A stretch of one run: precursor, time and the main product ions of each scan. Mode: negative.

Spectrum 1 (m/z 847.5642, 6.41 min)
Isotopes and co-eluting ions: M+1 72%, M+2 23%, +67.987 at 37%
215.938	21
215.963	100
281.250	53
537.311	47
564.151	11
795.549	19

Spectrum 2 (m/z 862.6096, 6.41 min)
66.994	67
81.875	60
160.931	62
213.014	100
314.261	57
704.333	65

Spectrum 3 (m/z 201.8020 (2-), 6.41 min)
141.868	2
159.893	8
164.836	100
166.833	31
201.802	81
219.845	5

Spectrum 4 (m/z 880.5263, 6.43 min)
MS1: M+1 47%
178.805	19
206.841	18
281.248	100
404.795	21
701.239	39
729.088	20
795.547	47
854.760	23

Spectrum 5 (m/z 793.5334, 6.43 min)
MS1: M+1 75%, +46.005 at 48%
60.929	20
60.932	43
281.248	100
293.067	19
301.711	24
702.249	38
741.662	19
793.528	38

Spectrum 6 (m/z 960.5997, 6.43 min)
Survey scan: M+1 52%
71.089	60
327.233	95
347.261	76
365.271	100
374.814	72
698.468	66
701.544	100

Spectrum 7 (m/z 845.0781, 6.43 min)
64.037	15
77.944	18
143.863	16
173.142	17
175.042	14
215.850	59
215.876	100
845.078	42

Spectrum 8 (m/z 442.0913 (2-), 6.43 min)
60.756	4
96.959	3
127.870	9
159.860	2
160.842	100
215.850	16
397.120	3
407.124	3
421.995	2
442.093	32

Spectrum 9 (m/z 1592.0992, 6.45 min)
205.504	28
218.996	100
244.400	27
254.279	29
272.380	25
281.248	91
351.916	24
795.548	63

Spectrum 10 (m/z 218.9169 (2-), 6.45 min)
60.929	9
61.987	7
125.873	3
129.866	6
132.990	4
142.897	4
143.898	4
152.995	4
154.992	5
158.893	5
160.842	100
166.866	4
170.986	7
174.989	20
175.037	5
178.992	15
184.876	6
186.887	3
190.991	10
198.982	13
199.000	21
201.835	18
201.879	5
202.887	4

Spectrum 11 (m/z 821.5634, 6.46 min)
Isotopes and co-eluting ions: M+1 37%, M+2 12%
125.946	7
186.790	8
294.337	8
307.265	100
474.689	7
821.567	41

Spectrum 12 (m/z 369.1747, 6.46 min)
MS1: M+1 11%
84.938	11
99.925	49
100.933	17
102.951	2
115.920	19
116.928	100
117.935	2
177.089	2
244.985	2
308.993	3
325.184	5
328.987	7
339.165	4
348.994	4
351.292	2
357.174	6
369.174	86

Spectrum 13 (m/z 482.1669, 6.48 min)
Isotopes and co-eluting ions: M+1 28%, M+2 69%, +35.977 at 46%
60.930	4
125.872	48
126.880	23
152.995	4
155.884	6
157.863	12
168.891	4
301.706	6
409.138	100
462.004	3
482.167	2

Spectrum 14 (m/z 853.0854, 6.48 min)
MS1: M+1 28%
60.928	20
60.932	20
186.856	9
213.015	12
279.235	27
281.250	25
282.051	10
347.261	10
395.142	11
701.835	20
795.542	17
853.091	100

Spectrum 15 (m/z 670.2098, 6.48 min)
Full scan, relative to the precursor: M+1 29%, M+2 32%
60.928	3
60.931	4
125.096	5
160.842	9
162.839	100
187.099	3
255.233	4
418.072	12
662.866	2
670.206	15

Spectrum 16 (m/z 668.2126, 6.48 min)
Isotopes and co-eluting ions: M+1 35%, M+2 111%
160.842	100
215.165	27
255.234	3
416.074	10
668.211	18

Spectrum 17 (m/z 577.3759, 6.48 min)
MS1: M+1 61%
59.013	26
71.013	10
75.008	28
85.029	51
87.008	10
89.024	9
95.013	12
99.008	28
103.003	10
110.955	6
113.023	89
115.002	7
117.018	17
135.044	73
175.025	22
215.155	100
299.766	6
386.318	13
401.343	24
408.988	7
577.379	34

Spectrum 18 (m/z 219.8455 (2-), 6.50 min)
129.866	1
159.894	1
160.842	14
184.877	1
201.835	2
201.882	1
202.887	2
216.127	2
219.846	100

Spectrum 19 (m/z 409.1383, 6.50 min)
60.928	3
60.932	4
96.959	4
107.117	2
125.873	16
126.880	45
156.895	11
348.998	3
368.987	4
388.780	2
388.991	3
409.138	100

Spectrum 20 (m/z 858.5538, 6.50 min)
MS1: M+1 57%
78.958	20
102.124	12
124.956	12
279.233	100
347.260	94
365.268	16
458.905	16
599.701	15
650.668	14

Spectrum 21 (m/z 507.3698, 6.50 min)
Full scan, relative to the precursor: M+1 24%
60.933	11
60.936	8
72.992	6
125.872	14
157.863	6
181.159	23
197.155	10
215.017	68
215.043	14
225.150	64
255.233	100
301.704	15
340.697	5
374.298	6
426.992	7
435.153	32

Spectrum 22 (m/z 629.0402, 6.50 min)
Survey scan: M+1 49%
60.932	4
139.836	2
184.189	1
215.010	25
416.023	2
609.026	2
629.040	100

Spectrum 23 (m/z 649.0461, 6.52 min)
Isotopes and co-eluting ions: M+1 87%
60.928	3
60.932	3
201.150	6
213.014	4
347.013	2
379.073	1
387.029	3
435.023	23
521.690	1
580.051	2
629.040	5
649.046	100

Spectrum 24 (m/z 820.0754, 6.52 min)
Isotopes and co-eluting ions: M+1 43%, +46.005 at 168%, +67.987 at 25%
60.929	38
651.824	14
702.372	24
820.077	100

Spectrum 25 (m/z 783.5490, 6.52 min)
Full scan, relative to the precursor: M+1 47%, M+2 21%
62.929	6
126.917	5
131.017	6
163.919	7
269.249	100
274.740	6
744.401	5
783.544	53

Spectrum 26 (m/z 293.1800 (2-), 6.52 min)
60.783	2
60.786	1
92.994	1
96.959	52
164.836	1
215.655	10
244.984	1
252.987	4
272.997	5
293.180	100

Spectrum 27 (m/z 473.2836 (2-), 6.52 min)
51.898	2
56.225	3
60.616	3
60.782	7
72.462	3
80.978	3
106.468	3
155.965	3
205.159	4
215.642	33
392.983	3
452.978	3
462.672	3
473.284	100

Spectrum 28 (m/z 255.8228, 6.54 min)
219.845	100

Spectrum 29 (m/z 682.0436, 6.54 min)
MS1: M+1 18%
60.929	7
60.935	5
92.995	5
143.011	20
208.009	4
213.015	29
229.010	7
313.756	5
394.305	5
453.034	100
453.105	6
650.044	10
682.043	46

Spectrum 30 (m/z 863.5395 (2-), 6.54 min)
121.763	16
187.143	17
215.682	100
215.708	93
435.022	33
629.032	18
650.043	24
766.043	19
1208.133	20
1627.944	19
1636.463	24

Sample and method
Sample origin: Danio rerio
Mass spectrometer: Thermo Q Exactive HF-X Orbitrap
Sample: material: muscle; time: 4 weeks; genotype: wild type; method: reversed phase C18, positive/negative switching, lipidomics; chromatography: Reversed phase; ACQUITY UPLC BEH C18 (100 x 2.1mm,1.7um)
Study: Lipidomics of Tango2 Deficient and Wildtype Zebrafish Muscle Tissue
